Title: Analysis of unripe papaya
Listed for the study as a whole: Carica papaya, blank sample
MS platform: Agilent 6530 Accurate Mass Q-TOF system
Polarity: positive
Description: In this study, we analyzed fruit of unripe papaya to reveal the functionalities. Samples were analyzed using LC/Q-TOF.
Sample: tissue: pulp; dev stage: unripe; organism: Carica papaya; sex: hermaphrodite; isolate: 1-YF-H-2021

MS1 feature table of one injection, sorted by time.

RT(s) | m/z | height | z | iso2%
98 | 425.953 | 2.2e3 | - | -
98 | 108.963 | 2.2e3 | - | -
98 | 411.920 | 2.2e3 | - | -
98 | 156.050 | 2.0e3 | - | -
98 | 271.945 | 2.0e3 | - | -
98 | 314.919 | 1.9e3 | - | -
98 | 440.966 | 1.9e3 | - | -
98 | 399.906 | 1.8e3 | - | -
98 | 498.903 | 1.6e3 | - | -
98 | 512.885 | 1.5e3 | - | -
98 | 338.917 | 1.4e3 | - | -
98 | 129.978 | 1.4e3 | - | -
98 | 542.880 | 1.3e3 | - | -
98 | 540.879 | 1.3e3 | - | -
98 | 272.955 | 3.5e3 | - | -
98 | 426.909 | 3.2e3 | 1 | 45
98 | 186.067 | 3.2e3 | - | -
98 | 257.939 | 1.9e3 | - | -
98 | 638.885 | 1.9e3 | - | -
98 | 328.902 | 1.7e3 | - | -
98 | 326.989 | 1.7e3 | - | -
98 | 641.881 | 1.6e3 | - | -
98 | 336.920 | 1.6e3 | - | -
98 | 497.913 | 1.3e3 | - | -
99 | 383.929 | 4.1e3 | - | -
99 | 398.906 | 3.7e3 | - | -
99 | 70.980 | 3.4e3 | - | -
99 | 227.986 | 3.0e3 | - | -
99 | 299.045 | 2.7e3 | - | -
99 | 297.943 | 2.0e3 | - | -
99 | 115.021 | 1.8e3 | - | -
99 | 496.908 | 1.7e3 | - | -
99 | 229.000 | 1.5e3 | - | -
99 | 354.962 | 1.5e3 | - | -
99 | 338.964 | 1.3e3 | - | -
99 | 468.905 | 1.3e3 | - | -
99 | 200.940 | 4.0e3 | - | -
99 | 67.021 | 3.8e3 | - | -
99 | 114.987 | 3.3e3 | - | -
99 | 423.956 | 3.0e3 | - | -
99 | 640.881 | 2.4e3 | - | -
99 | 270.029 | 2.2e3 | - | -
99 | 411.927 | 1.9e3 | - | -
99 | 186.958 | 1.8e3 | - | -
99 | 353.946 | 1.7e3 | - | -
99 | 414.895 | 1.4e3 | - | -
99 | 154.967 | 1.3e3 | - | -
99 | 69.984 | 2.9e3 | - | -
99 | 138.972 | 2.5e3 | - | -
99 | 442.964 | 2.1e3 | 1 | 41
99 | 201.041 | 1.3e3 | - | -
99 | 68.017 | 4.1e3 | - | -
99 | 412.922 | 2.4e3 | - | -
99 | 233.149 | 1.8e3 | - | -
99 | 294.184 | 1.8e3 | - | -
99 | 221.149 | 1.6e3 | - | -
99 | 526.902 | 1.5e3 | - | -
99 | 339.965 | 1.4e3 | - | -
99 | 524.904 | 1.3e3 | - | -
99 | 370.953 | 1.3e3 | - | -
100 | 222.939 | 1.9e3 | - | -
100 | 284.928 | 1.8e3 | - | -
100 | 338.968 | 1.4e3 | - | -
100 | 413.915 | 1.3e3 | - | -
100 | 297.948 | 2.0e3 | - | -
100 | 313.924 | 1.9e3 | - | -
100 | 230.893 | 1.4e3 | - | -
100 | 383.199 | 1.4e3 | - | -
100 | 263.934 | 2.0e3 | - | -
100 | 140.962 | 1.8e3 | - | -
100 | 143.960 | 1.4e3 | - | -
100 | 265.933 | 1.4e3 | - | -
100 | 139.969 | 1.3e3 | - | -
100 | 114.102 | 2.8e3 | - | -
100 | 234.180 | 1.8e3 | - | -
100 | 308.215 | 1.7e3 | - | -
101 | 167.012 | 2.1e3 | - | -
101 | 113.964 | 1.4e3 | - | -
102 | 199.999 | 1.5e3 | - | -
103 | 149.953 | 3.0e3 | - | -
103 | 272.950 | 1.6e3 | - | -
103 | 129.103 | 1.3e3 | - | -
103 | 139.965 | 1.4e3 | - | -
103 | 145.144 | 2.9e3 | - | -
103 | 130.967 | 1.9e3 | - | -
104 | 350.229 | 2.4e3 | - | -
104 | 96.962 | 1.7e3 | - | -
104 | 146.080 | 1.6e3 | - | -
104 | 308.214 | 1.5e3 | - | -
104 | 128.954 | 1.3e3 | - | -
104 | 123.079 | 1.3e3 | - | -
104 | 114.099 | 1.8e3 | - | -
104 | 116.070 | 1.6e3 | - | -
104 | 295.153 | 1.4e3 | - | -
104 | 142.086 | 1.3e3 | - | -
104 | 264.107 | 3.5e3 | - | -
104 | 188.175 | 2.6e3 | - | -
104 | 128.070 | 1.4e3 | - | -
104 | 84.081 | 1.3e3 | - | -
104 | 246.096 | 3.7e3 | - | -
104 | 110.069 | 2.7e3 | - | -
104 | 158.002 | 2.4e3 | - | -
104 | 471.222 | 2.4e3 | - | -
104 | 307.196 | 1.5e3 | - | -
105 | 246.178 | 3.7e3 | - | -
105 | 471.215 | 2.0e3 | - | -
105 | 209.096 | 1.6e3 | - | -
105 | 308.206 | 1.5e3 | - | -
105 | 115.038 | 1.3e3 | - | -
105 | 295.149 | 1.5e3 | - | -
105 | 188.176 | 1.9e3 | - | -
105 | 137.075 | 1.4e3 | - | -
105 | 319.154 | 4.0e3 | 1 | -
105 | 215.090 | 1.4e3 | - | -
105 | 170.091 | 1.3e3 | - | -
106 | 342.135 | 2.0e3 | - | -
106 | 180.082 | 1.7e3 | - | -
106 | 140.010 | 2.1e3 | - | -
106 | 338.179 | 2.4e3 | - | -
106 | 347.119 | 3.4e3 | - | -
106 | 304.148 | 2.5e3 | - | -
106 | 194.032 | 1.6e3 | - | -
107 | 298.991 | 3.9e3 | - | -
107 | 404.824 | 2.6e3 | - | -
107 | 356.082 | 2.2e3 | - | -
107 | 306.984 | 1.3e3 | - | -
107 | 385.075 | 2.4e3 | - | -
107 | 231.987 | 2.2e3 | - | -
107 | 390.945 | 2.1e3 | - | -
107 | 311.075 | 1.3e3 | - | -
107 | 406.825 | 1.3e3 | - | -
107 | 223.022 | 3.5e3 | - | -
107 | 488.786 | 3.3e3 | - | -
107 | 236.903 | 2.4e3 | - | -
107 | 336.841 | 2.2e3 | - | -
107 | 490.783 | 1.8e3 | - | -
107 | 375.125 | 4.0e3 | - | -
107 | 334.990 | 3.5e3 | - | -
107 | 352.814 | 2.1e3 | - | -
107 | 572.747 | 1.9e3 | - | -
108 | 394.040 | 1.3e3 | - | -
108 | 214.075 | 1.3e3 | - | -
108 | 418.951 | 3.7e3 | - | -
108 | 413.081 | 2.1e3 | - | -
108 | 586.871 | 1.9e3 | - | -
108 | 656.710 | 1.5e3 | - | -
108 | 502.911 | 1.5e3 | - | -
108 | 190.911 | 2.4e3 | - | -
108 | 670.831 | 2.2e3 | - | -
108 | 253.028 | 2.0e3 | - | -
108 | 497.041 | 1.6e3 | - | -
108 | 548.708 | 1.6e3 | - | -
108 | 227.114 | 4.1e3 | - | -
108 | 444.791 | 2.3e3 | - | -
108 | 207.888 | 2.2e3 | - | -
108 | 920.552 | 1.7e3 | - | -
108 | 123.928 | 1.6e3 | - | -
108 | 420.952 | 1.5e3 | - | -
109 | 694.679 | 2.6e3 | - | -
109 | 714.646 | 2.6e3 | - | -
109 | 778.638 | 2.4e3 | - | -
109 | 276.870 | 2.2e3 | - | -
109 | 838.597 | 2.1e3 | - | -
109 | 696.673 | 1.9e3 | - | -
109 | 1300.390 | 1.6e3 | - | -
109 | 797.610 | 1.5e3 | - | -
109 | 948.568 | 1.4e3 | - | -
109 | 1174.443 | 1.3e3 | - | -
109 | 528.753 | 4.0e3 | - | -
109 | 358.832 | 3.1e3 | - | -
109 | 921.564 | 2.9e3 | - | -
109 | 612.716 | 2.2e3 | - | -
109 | 862.607 | 2.0e3 | - | -
109 | 836.596 | 1.5e3 | - | -
109 | 870.584 | 1.4e3 | - | -
109 | 913.579 | 1.4e3 | - | -
109 | 1132.466 | 3.4e3 | 1 | -
109 | 1130.461 | 2.2e3 | 1 | -
109 | 1005.530 | 2.1e3 | 1 | 63
109 | 1090.486 | 1.7e3 | 1 | -
109 | 632.655 | 1.7e3 | - | -
109 | 914.577 | 1.4e3 | - | -
109 | 864.604 | 1.3e3 | - | -
109 | 780.648 | 1.3e3 | - | -
109 | 1046.507 | 3.7e3 | - | -
109 | 610.715 | 3.7e3 | - | -
109 | 464.731 | 1.7e3 | - | -
109 | 998.539 | 1.4e3 | - | -
110 | 210.882 | 1.6e3 | - | -
110 | 800.585 | 1.3e3 | - | -
110 | 382.762 | 1.3e3 | - | -
110 | 548.708 | 1.8e3 | - | -
110 | 632.768 | 2.8e3 | - | -
110 | 612.800 | 2.7e3 | - | -
110 | 380.764 | 2.5e3 | - | -
110 | 528.839 | 1.9e3 | - | -
110 | 444.876 | 1.8e3 | - | -
110 | 548.808 | 1.7e3 | - | -
110 | 790.828 | 1.5e3 | - | -
110 | 481.921 | 1.3e3 | - | -
111 | 622.907 | 2.7e3 | - | -
111 | 319.873 | 2.3e3 | - | -
111 | 706.867 | 2.1e3 | - | -
111 | 296.806 | 1.8e3 | - | -
111 | 571.759 | 1.5e3 | - | -
111 | 487.793 | 1.4e3 | - | -
111 | 151.949 | 3.8e3 | - | -
111 | 218.041 | 2.8e3 | - | -
111 | 390.911 | 2.3e3 | - | -
111 | 181.961 | 2.1e3 | - | -
111 | 389.165 | 1.3e3 | - | -
111 | 657.801 | 1.3e3 | - | -
111 | 314.003 | 3.9e3 | - | -
111 | 624.987 | 3.2e3 | - | -
111 | 192.997 | 2.7e3 | - | -
111 | 708.949 | 2.1e3 | - | -
111 | 306.949 | 1.9e3 | - | -
111 | 214.842 | 1.6e3 | - | -
111 | 360.917 | 1.6e3 | - | -
111 | 421.035 | 1.4e3 | - | -
111 | 466.815 | 1.4e3 | - | -
111 | 530.928 | 1.4e3 | - | -
111 | 560.916 | 1.3e3 | - | -
111 | 632.946 | 4.0e3 | - | -
111 | 259.984 | 3.3e3 | - | -
111 | 321.957 | 3.1e3 | 1 | -
111 | 484.010 | 3.1e3 | 1 | -
111 | 382.853 | 2.3e3 | - | -
111 | 351.970 | 2.1e3 | - | -
111 | 476.955 | 2.1e3 | - | -
111 | 552.864 | 2.1e3 | - | -
111 | 383.080 | 2.0e3 | - | -
111 | 224.986 | 1.9e3 | - | -
112 | 563.004 | 2.9e3 | - | -
112 | 363.005 | 2.9e3 | - | -
112 | 676.964 | 2.7e3 | - | -
112 | 344.903 | 2.3e3 | - | -
112 | 382.974 | 2.3e3 | - | -
112 | 394.995 | 2.2e3 | - | -
112 | 514.912 | 2.0e3 | - | -
112 | 344.015 | 1.5e3 | - | -
112 | 289.078 | 3.5e3 | - | -
112 | 555.045 | 2.4e3 | - | -
112 | 392.036 | 2.4e3 | - | -
112 | 543.120 | 2.2e3 | - | -
112 | 341.022 | 1.7e3 | - | -
112 | 325.038 | 1.6e3 | - | -
112 | 839.017 | 1.5e3 | - | -
112 | 174.890 | 3.8e3 | - | -
112 | 167.020 | 3.1e3 | - | -
112 | 355.046 | 1.8e3 | - | -
112 | 201.034 | 1.8e3 | - | -
112 | 342.032 | 1.3e3 | - | -
112 | 665.126 | 3.7e3 | 1 | 25
112 | 455.112 | 3.4e3 | - | -
112 | 631.050 | 3.0e3 | - | -
112 | 319.034 | 2.8e3 | - | -
112 | 290.065 | 2.8e3 | - | -
112 | 155.042 | 2.6e3 | - | -
112 | 156.074 | 2.5e3 | - | -
112 | 187.029 | 2.5e3 | - | -
112 | 307.161 | 1.4e3 | - | -
113 | 303.059 | 3.2e3 | - | -
113 | 631.141 | 2.9e3 | - | -
113 | 466.198 | 1.9e3 | - | -
113 | 419.135 | 2.2e3 | 1 | -
113 | 516.133 | 1.8e3 | - | -
113 | 547.108 | 1.3e3 | - | -
113 | 70.029 | 3.2e3 | - | -
113 | 251.119 | 2.8e3 | - | -
113 | 203.099 | 1.7e3 | - | -
113 | 465.113 | 1.7e3 | - | -
113 | 249.048 | 1.5e3 | - | -
113 | 463.148 | 1.3e3 | - | -
113 | 239.093 | 3.7e3 | 1 | -
113 | 613.181 | 1.7e3 | - | -
113 | 598.180 | 1.5e3 | - | -
114 | 446.131 | 2.0e3 | - | -
114 | 195.077 | 1.6e3 | - | -
114 | 186.073 | 1.5e3 | - | -
114 | 451.130 | 1.4e3 | - | -
114 | 643.134 | 3.0e3 | 1 | -
114 | 213.083 | 1.3e3 | - | -
114 | 450.145 | 1.8e3 | - | -
114 | 343.139 | 1.5e3 | - | -
114 | 549.209 | 3.0e3 | - | -
114 | 232.082 | 1.6e3 | - | -
114 | 98.024 | 1.4e3 | - | -
115 | 513.027 | 1.7e3 | - | -
115 | 122.060 | 1.4e3 | - | -
115 | 336.089 | 1.4e3 | - | -
115 | 465.107 | 1.4e3 | - | -
115 | 74.058 | 3.9e3 | - | -
115 | 415.055 | 3.4e3 | 1 | -
115 | 212.076 | 3.3e3 | - | -
115 | 242.067 | 3.2e3 | - | -
115 | 101.071 | 3.0e3 | - | -
115 | 709.153 | 1.9e3 | - | -
115 | 503.129 | 1.3e3 | - | -
115 | 203.148 | 3.6e3 | - | -
115 | 132.058 | 3.5e3 | - | -
115 | 208.073 | 2.0e3 | - | -
115 | 197.090 | 1.9e3 | - | -
115 | 447.005 | 1.6e3 | - | -
115 | 328.109 | 1.5e3 | - | -
115 | 214.071 | 1.3e3 | - | -
115 | 298.116 | 3.5e3 | - | -
115 | 154.049 | 2.4e3 | - | -
115 | 76.039 | 2.0e3 | - | -
115 | 215.100 | 1.9e3 | - | -
115 | 394.083 | 1.8e3 | - | -
115 | 115.048 | 1.3e3 | - | -
116 | 232.084 | 1.8e3 | - | -
116 | 152.033 | 1.4e3 | - | -
116 | 194.043 | 3.9e3 | - | -
116 | 190.070 | 3.5e3 | - | -
116 | 293.117 | 2.4e3 | - | -
116 | 172.059 | 2.2e3 | - | -
116 | 195.074 | 2.0e3 | - | -
116 | 433.067 | 1.6e3 | - | -
116 | 318.114 | 1.3e3 | - | -
116 | 298.061 | 3.1e3 | - | -
116 | 188.089 | 2.1e3 | - | -
116 | 208.067 | 2.2e3 | - | -
116 | 216.086 | 2.1e3 | - | -
116 | 757.165 | 1.6e3 | 1 | 44
116 | 498.134 | 1.4e3 | - | -
117 | 481.080 | 2.9e3 | - | -
117 | 595.112 | 2.8e3 | 1 | 28
117 | 497.141 | 2.7e3 | 1 | 38
117 | 161.071 | 2.0e3 | - | -
117 | 593.195 | 1.4e3 | - | -
117 | 183.050 | 3.3e3 | - | -
117 | 174.072 | 1.9e3 | - | -
117 | 256.087 | 3.5e3 | - | -
117 | 312.129 | 2.7e3 | - | -
117 | 212.083 | 3.8e3 | - | -
117 | 231.099 | 3.3e3 | - | -
117 | 90.055 | 2.6e3 | - | -
117 | 208.063 | 2.5e3 | - | -
117 | 723.094 | 1.4e3 | - | -
117 | 245.110 | 1.4e3 | - | -
118 | 428.172 | 3.4e3 | - | -
118 | 166.054 | 3.1e3 | - | -
118 | 478.168 | 3.0e3 | - | -
118 | 495.016 | 2.2e3 | - | -
118 | 517.003 | 1.6e3 | - | -
118 | 152.031 | 1.3e3 | - | -
118 | 463.173 | 1.3e3 | - | -
118 | 273.580 | 3.5e3 | - | -
118 | 365.196 | 1.5e3 | - | -
118 | 98.058 | 1.3e3 | - | -
118 | 262.101 | 3.7e3 | - | -
118 | 182.081 | 2.6e3 | - | -
118 | 270.117 | 2.5e3 | - | -
118 | 170.077 | 1.6e3 | - | -
118 | 249.242 | 1.3e3 | - | -
118 | 328.105 | 4.1e3 | - | -
118 | 222.095 | 2.1e3 | - | -
118 | 384.084 | 1.7e3 | - | -
118 | 226.078 | 1.7e3 | - | -
118 | 176.090 | 1.5e3 | - | -
119 | 664.114 | 1.8e3 | - | -
119 | 346.089 | 1.8e3 | - | -
119 | 314.106 | 1.8e3 | - | -
119 | 243.093 | 1.5e3 | - | -
119 | 838.131 | 1.3e3 | 1 | -
119 | 312.124 | 3.0e3 | - | -
119 | 276.118 | 1.9e3 | - | -
119 | 424.153 | 1.5e3 | - | -
119 | 254.112 | 1.8e3 | - | -
119 | 132.062 | 1.7e3 | - | -
119 | 126.055 | 1.7e3 | - | -
119 | 713.197 | 1.6e3 | - | -
119 | 799.282 | 1.6e3 | - | -
119 | 458.156 | 2.4e3 | - | -
119 | 255.096 | 1.7e3 | - | -
119 | 799.272 | 1.5e3 | - | -
119 | 800.267 | 1.4e3 | - | -
119 | 70.036 | 1.3e3 | - | -
120 | 225.014 | 3.6e3 | - | -
120 | 194.077 | 2.8e3 | - | -
120 | 98.985 | 2.6e3 | - | -
120 | 622.164 | 2.1e3 | 1 | -
120 | 353.149 | 1.9e3 | - | -
120 | 620.206 | 1.6e3 | - | -
120 | 619.216 | 1.5e3 | - | -
120 | 433.170 | 1.3e3 | - | -
120 | 457.162 | 4.0e3 | - | -
120 | 712.199 | 3.7e3 | - | -
120 | 541.639 | 2.8e3 | - | -
120 | 652.225 | 2.5e3 | - | -
120 | 614.178 | 2.1e3 | 2 | -
120 | 777.745 | 1.9e3 | 2 | -
120 | 424.144 | 1.3e3 | - | -
120 | 423.088 | 3.5e3 | - | -
120 | 164.066 | 3.2e3 | - | -
120 | 545.133 | 2.7e3 | - | -
120 | 625.118 | 2.1e3 | - | -
120 | 165.064 | 1.7e3 | - | -
